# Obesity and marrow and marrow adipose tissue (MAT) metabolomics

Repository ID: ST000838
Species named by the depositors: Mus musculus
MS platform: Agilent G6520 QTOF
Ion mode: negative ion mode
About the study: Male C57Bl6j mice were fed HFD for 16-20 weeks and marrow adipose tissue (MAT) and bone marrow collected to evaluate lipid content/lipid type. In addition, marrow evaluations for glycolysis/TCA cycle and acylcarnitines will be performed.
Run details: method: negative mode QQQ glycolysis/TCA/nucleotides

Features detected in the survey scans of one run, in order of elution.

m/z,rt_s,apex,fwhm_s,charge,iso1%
446.241,1717,1.3e3,68,-,-
195.036,1717,1.1e3,60,-,-
291.101,1717,9.0e2,11,-,-
340.042,1717,9.0e2,62,-,-
447.275,1718,1.1e3,12,-,-
214.918,1718,9.8e2,29,-,-
459.311,1718,7.5e2,26,-,-
209.067,1719,1.4e3,132,-,-
475.291,1719,1.1e3,10,-,-
458.225,1719,9.1e2,62,-,-
435.284,1719,8.1e2,12,-,-
389.124,1720,1.6e3,89,-,-
329.093,1720,1.4e3,13,-,-
460.237,1720,1.2e3,19,-,-
475.278,1721,8.5e2,14,-,-
330.088,1721,8.3e2,38,-,-
405.002,1721,8.2e2,22,-,-
531.305,1722,1.1e3,7,-,-
419.217,1722,9.5e2,22,-,-
171.137,1722,8.0e2,11,-,-
367.063,1722,8.0e2,15,-,-
500.266,1723,9.3e2,9,-,-
485.273,1725,8.4e2,24,-,-
390.128,1726,1.1e3,12,-,-
591.328,1726,7.6e2,58,-,-
415.180,1727,8.6e2,12,-,-
404.997,1727,8.1e2,68,-,-
253.016,1728,1.4e3,9,-,-
699.355,1729,9.0e2,7,-,-
367.887,1729,8.4e2,27,-,-
519.279,1729,7.4e2,11,-,-
709.359,1729,7.4e2,30,-,-
505.287,1731,1.4e3,18,1,40
531.297,1731,1.2e3,43,-,-
434.302,1731,9.6e2,31,-,-
622.334,1731,7.5e2,8,-,-
418.231,1732,1.0e3,18,-,-
348.883,1732,9.6e2,29,-,-
290.072,1732,7.9e2,10,-,-
500.263,1732,7.9e2,22,-,-
532.313,1732,7.7e2,19,-,-
344.983,1733,7.9e2,32,-,-
253.219,1733,7.6e2,89,-,-
423.093,1733,7.4e2,11,-,-
431.187,1734,7.8e2,9,-,-
326.025,1735,1.6e3,278,-,-
346.098,1735,1.2e3,36,-,-
671.339,1735,1.1e3,102,1,45
199.808,1735,9.4e2,6,-,-
275.105,1735,8.4e2,12,-,-
664.348,1735,7.4e2,10,-,-
502.268,1736,1.3e3,17,-,-
297.156,1736,9.5e2,10,-,-
241.221,1736,8.4e2,17,-,-
403.191,1736,7.7e2,26,-,-
132.871,1737,8.7e2,44,-,-
435.286,1737,7.6e2,13,-,-
270.900,1738,1.1e3,10,-,-
445.236,1738,1.1e3,5,-,-
440.878,1739,9.7e2,18,-,-
460.242,1739,9.0e2,10,-,-
490.279,1740,1.3e3,5,-,-
390.135,1740,8.6e2,20,-,-
340.044,1740,7.8e2,17,-,-
212.931,1741,1.2e3,9,-,-
317.092,1741,1.2e3,24,-,-
250.053,1741,9.1e2,11,-,-
367.070,1741,9.1e2,16,-,-
664.340,1741,8.7e2,42,-,-
297.034,1741,8.0e2,29,-,-
59.015,1741,8.0e2,11,-,-
259.927,1742,1.3e3,5,-,-
530.320,1742,1.3e3,6,-,-
209.065,1742,1.1e3,9,-,-
177.041,1742,1.1e3,39,-,-
291.103,1742,8.2e2,14,-,-
637.352,1743,9.2e2,18,-,-
422.230,1744,8.4e2,23,-,-
447.271,1745,9.4e2,22,-,-
196.906,1745,8.7e2,44,-,-
287.065,1745,7.7e2,28,-,-
196.998,1746,8.0e2,16,-,-
447.265,1747,1.1e3,13,-,-
270.901,1747,9.3e2,7,-,-
431.180,1747,8.5e2,14,-,-
318.069,1747,7.6e2,14,-,-
530.315,1748,1.4e3,26,-,-
671.334,1748,1.3e3,10,-,-
390.130,1748,1.1e3,68,-,-
415.179,1748,9.1e2,8,-,-
193.056,1748,8.6e2,19,-,-
380.909,1748,8.5e2,74,-,-
445.231,1748,8.4e2,9,-,-
458.232,1748,7.9e2,6,-,-
346.882,1749,1.4e3,186,-,-
259.924,1749,1.4e3,32,-,-
397.869,1749,8.6e2,78,-,-
317.097,1750,1.2e3,43,-,-
418.234,1750,8.9e2,13,-,-
368.887,1750,8.4e2,44,-,-
460.235,1751,1.1e3,19,-,-
195.036,1751,9.9e2,35,-,-
329.929,1751,8.1e2,6,-,-
253.021,1752,1.3e3,14,-,-
499.278,1753,9.9e2,47,-,-
330.089,1753,7.4e2,5,-,-
504.282,1754,1.0e3,10,-,-
445.243,1754,1.0e3,24,-,-
276.053,1756,1.6e3,46,1,25
293.894,1756,1.5e3,122,-,-
346.098,1757,1.0e3,12,-,-
544.299,1757,8.2e2,19,-,-
514.292,1757,7.7e2,17,-,-
265.150,1758,1.5e3,101,-,-
209.064,1758,1.1e3,8,-,-
252.979,1758,9.7e2,7,-,-
729.362,1758,8.9e2,109,-,-
663.348,1759,1.0e3,44,-,-
415.182,1759,8.5e2,26,-,-
328.021,1759,8.2e2,35,-,-
480.976,1759,7.8e2,49,-,-
309.105,1760,1.2e3,160,-,-
293.181,1760,1.1e3,108,-,-
367.066,1761,9.2e2,41,-,-
199.807,1761,8.3e2,86,-,-
374.141,1762,7.9e2,22,-,-
344.982,1762,7.9e2,29,-,-
699.355,1762,7.8e2,6,1,44
195.813,1763,1.4e3,131,-,-
460.232,1763,8.6e2,11,-,-
195.031,1763,7.8e2,11,-,-
532.309,1763,7.5e2,19,-,-
504.291,1764,1.2e3,34,-,-
543.285,1764,8.3e2,13,-,-
331.107,1765,1.5e3,8,-,-
502.264,1766,1.5e3,44,-,-
500.262,1766,8.1e2,34,-,-
418.232,1766,7.8e2,20,-,-
171.140,1767,8.0e2,25,-,-
191.022,1769,9.4e2,38,-,-
473.272,1770,1.4e3,90,-,-
348.882,1770,8.3e2,31,-,-
516.285,1771,8.2e2,45,-,-
416.273,1771,8.0e2,34,-,-
447.267,1771,7.8e2,9,-,-
319.092,1771,7.4e2,21,-,-
330.090,1771,7.3e2,22,-,-
260.922,1772,1.1e3,20,-,-
241.220,1772,9.8e2,50,-,-
699.360,1772,9.4e2,26,-,-
285.102,1773,9.7e2,28,-,-
263.058,1773,9.4e2,85,-,-
209.063,1774,1.1e3,6,-,-
530.308,1774,1.0e3,11,-,-
275.108,1774,1.0e3,40,-,-
394.979,1775,1.3e3,59,-,-
227.204,1775,1.1e3,60,-,-
297.155,1775,9.7e2,39,-,-
449.292,1775,9.1e2,23,-,-
297.032,1775,8.8e2,33,-,-
291.101,1776,1.1e3,30,-,-
531.295,1778,1.1e3,16,-,-
329.928,1778,9.0e2,74,-,-
516.273,1778,7.8e2,11,-,-
494.973,1779,9.0e2,102,-,-
449.288,1779,8.8e2,11,-,-
288.070,1780,1.6e3,188,-,-
462.272,1780,1.5e3,69,-,-
331.923,1780,9.3e2,59,-,-
328.023,1780,8.7e2,19,-,-
156.950,1780,7.4e2,9,-,-
419.213,1781,1.2e3,22,-,-
445.235,1781,9.6e2,16,-,-
317.096,1782,1.4e3,42,-,-
328.965,1782,7.5e2,10,-,-
422.232,1783,1.0e3,64,-,-
673.349,1783,9.6e2,84,-,-
474.247,1783,8.6e2,7,-,-
214.917,1783,8.3e2,37,-,-
312.174,1783,7.7e2,51,-,-
528.293,1783,7.6e2,9,-,-
276.055,1784,1.4e3,14,-,-
431.185,1785,8.8e2,26,-,-
474.846,1785,8.3e2,19,-,-
372.137,1785,7.8e2,18,-,-
136.938,1787,1.2e3,7,-,-
297.156,1787,1.1e3,51,-,-
514.293,1787,8.6e2,16,-,-
227.203,1788,1.2e3,44,-,-
394.977,1788,1.2e3,12,-,-
260.924,1788,9.6e2,12,-,-
438.969,1788,8.2e2,89,-,-
367.890,1788,8.1e2,72,-,-
132.870,1788,8.1e2,40,-,-
289.093,1789,7.8e2,13,-,-
209.067,1790,1.2e3,38,-,-
446.244,1790,1.1e3,30,-,-
270.901,1790,1.1e3,24,-,-
637.351,1790,9.2e2,8,-,-
250.050,1790,8.4e2,14,-,-
